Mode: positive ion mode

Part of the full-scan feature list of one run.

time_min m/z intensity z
5.43 347.071 1.8e1 -
5.44 449.104 2.4e1 -
5.44 154.991 1.3e1 -
5.45 776.204 1.6e1 -
5.45 741.208 2.0e1 -
5.46 261.075 1.2e1 -
5.47 491.123 7.1e1 -
5.48 720.219 5.8e1 -
5.48 130.008 1.4e1 -
5.50 175.146 3.8e1 -
5.50 509.145 3.7e1 -
5.51 141.957 3.5e1 -
5.52 158.004 2.6e1 -
5.53 771.205 4.0e1 -
5.53 830.180 1.4e1 -
5.53 479.128 1.4e1 -
5.53 102.015 1.2e1 -
5.54 491.115 5.3e1 -
5.54 755.257 3.8e1 -
5.54 714.209 3.6e1 -
5.55 671.190 6.6e1 -
5.55 495.145 5.3e1 -
5.55 718.212 1.9e1 -
5.56 141.961 4.3e1 -
5.56 761.207 3.1e1 -
5.56 186.957 4.5e1 -
5.56 451.221 3.0e1 -
5.57 171.996 1.4e1 -
5.58 557.161 3.5e1 -
5.58 595.297 2.6e1 -
5.58 558.161 2.1e1 -
5.59 159.967 1.7e1 -
5.60 158.006 3.0e1 -
5.60 241.891 1.4e1 -
5.61 613.142 1.4e1 -
5.62 145.929 1.3e1 -
5.68 419.146 2.8e1 -
5.68 112.961 1.7e1 -
5.71 285.175 2.3e1 -
5.71 115.966 1.7e1 -
5.72 659.175 4.1e1 -
5.72 741.190 4.7e1 -
5.72 711.195 2.6e1 -
5.72 100.507 1.4e1 -
5.72 494.130 1.4e1 -
5.73 515.253 3.4e1 -
5.73 491.110 1.5e1 -
5.74 112.016 2.9e1 -
5.74 158.001 2.6e1 -
5.74 671.189 2.5e1 -
5.75 773.229 4.6e1 -
5.75 154.991 2.1e1 -
5.75 492.127 1.8e1 -
5.75 110.021 1.6e1 -
5.78 772.224 3.7e1 -
5.80 330.070 6.1e1 -
5.80 213.516 1.4e1 -
5.82 659.162 2.5e1 -
5.84 112.017 2.3e1 -
5.84 169.981 1.5e1 -
5.85 141.961 5.0e1 -
5.87 1124.413 1.9e1 -
5.87 139.990 1.3e1 -
5.89 169.977 1.7e1 -
5.89 143.962 1.4e1 -
5.91 775.205 4.2e1 -
5.91 832.215 2.6e1 -
5.92 121.028 3.3e1 -
5.92 1478.454 1.5e1 -
5.93 139.040 6.5e1 -
5.94 982.706 1.8e1 -
5.94 111.019 6.1e1 -
5.95 112.959 1.4e1 -
5.95 867.275 1.3e1 -
5.96 690.213 2.2e1 -
5.96 115.963 2.0e1 -
5.97 130.006 1.6e1 -
5.97 100.509 1.3e1 -
5.98 687.191 6.3e1 -
6.00 745.197 2.7e1 -
6.00 110.018 2.1e1 -
6.01 211.134 6.3e1 -
6.01 1048.432 3.5e1 -
6.03 158.005 2.7e1 -
6.04 112.014 2.9e1 -
6.05 673.249 2.2e1 -
6.05 469.110 7.0e1 -
6.05 114.976 1.6e1 -
6.06 141.958 4.3e1 -
6.07 599.124 2.8e1 -
6.08 159.963 1.5e1 -
6.09 749.218 2.2e1 -
6.09 115.963 1.8e1 -
6.09 112.956 1.5e1 -
6.10 353.086 2.6e1 -
6.11 671.192 4.6e1 -
6.11 761.187 3.5e1 -
6.11 982.849 1.8e1 -
6.11 139.987 1.3e1 -
6.11 130.006 1.2e1 -
6.11 141.963 4.3e1 -
6.11 102.013 1.3e1 -
6.12 331.085 4.3e1 -
6.13 159.968 1.4e1 -
6.16 570.333 1.4e1 -
6.19 169.981 1.9e1 -
6.19 110.020 1.6e1 -
6.20 111.984 2.8e1 -
6.21 177.052 1.5e1 -
6.22 479.150 1.8e1 -
6.22 100.511 1.7e1 -
6.23 112.016 2.7e1 -
6.24 823.332 5.2e1 -
6.24 643.163 3.1e1 -
6.25 557.159 6.6e1 -
6.25 659.192 3.3e1 -
6.25 158.001 2.7e1 -
6.26 115.076 2.2e1 -
6.27 801.221 1.7e1 -
6.27 169.979 1.6e1 -
6.28 316.153 2.5e1 -
6.28 143.959 1.3e1 -
6.29 130.965 6.1e1 -
6.29 114.971 1.5e1 -
6.30 331.085 3.6e1 -
6.30 691.196 1.4e1 -
6.32 179.143 6.8e1 -
6.32 197.157 2.9e1 -
6.32 156.973 1.4e1 -
6.33 613.162 4.4e1 -
6.33 806.319 3.6e1 -
6.33 463.303 2.2e1 -
6.33 715.295 1.9e1 -
6.33 215.162 1.9e1 -
6.33 283.243 1.9e1 -
6.33 115.968 1.8e1 -
6.33 139.989 1.3e1 -
6.33 301.251 5.9e1 -
6.34 257.227 2.2e1 -
6.35 670.169 3.1e1 -
6.36 171.991 1.5e1 -
6.37 457.119 4.1e1 -
6.37 112.956 1.3e1 -
6.38 478.151 6.4e1 1
6.39 727.195 1.3e1 -
6.41 556.149 6.2e1 -
6.41 255.214 5.9e1 -
6.41 810.261 5.5e1 -
6.41 186.957 4.5e1 -
6.41 281.230 3.6e1 -
6.41 760.217 3.0e1 -
6.41 806.693 2.6e1 -
6.41 158.004 2.6e1 -
6.41 600.337 2.2e1 -
6.42 802.208 6.4e1 -
6.42 779.234 4.5e1 -
6.42 817.201 4.3e1 -
6.42 807.184 3.0e1 -
6.42 821.206 1.3e1 -
6.43 798.282 4.9e1 -
6.43 979.278 1.7e1 -
6.44 177.054 4.2e1 -
6.44 102.013 1.5e1 -
6.49 166.086 3.6e1 -
6.49 115.966 2.2e1 -
6.50 420.101 2.4e1 -
6.51 128.953 6.4e1 -
6.51 110.018 2.3e1 -
6.51 100.507 1.3e1 -
6.53 186.960 5.1e1 -
6.55 130.008 1.4e1 -
6.57 112.016 3.5e1 -
6.58 141.958 4.0e1 -
6.61 186.959 5.0e1 -
6.61 764.394 2.9e1 -
6.62 567.303 4.3e1 -
6.62 801.285 3.0e1 -
6.63 271.207 3.5e1 -
6.64 301.250 3.2e1 1
6.64 159.971 1.5e1 -
6.65 158.005 2.3e1 -
6.66 169.977 1.3e1 -
6.66 102.014 1.2e1 -
6.68 111.984 3.0e1 -
6.69 100.506 1.9e1 -
6.75 139.987 1.7e1 -
6.75 102.019 1.4e1 -
6.75 130.011 1.4e1 -
6.78 112.960 1.6e1 -
6.78 925.276 1.4e1 -
6.79 158.007 2.4e1 -
6.79 154.994 2.2e1 -
6.81 169.977 1.6e1 -
6.82 285.170 3.7e1 -
6.82 171.992 1.8e1 -
6.82 159.966 1.3e1 -
6.83 141.960 5.6e1 -
6.83 100.507 1.6e1 -
6.85 128.952 6.7e1 -
6.85 110.021 1.7e1 -
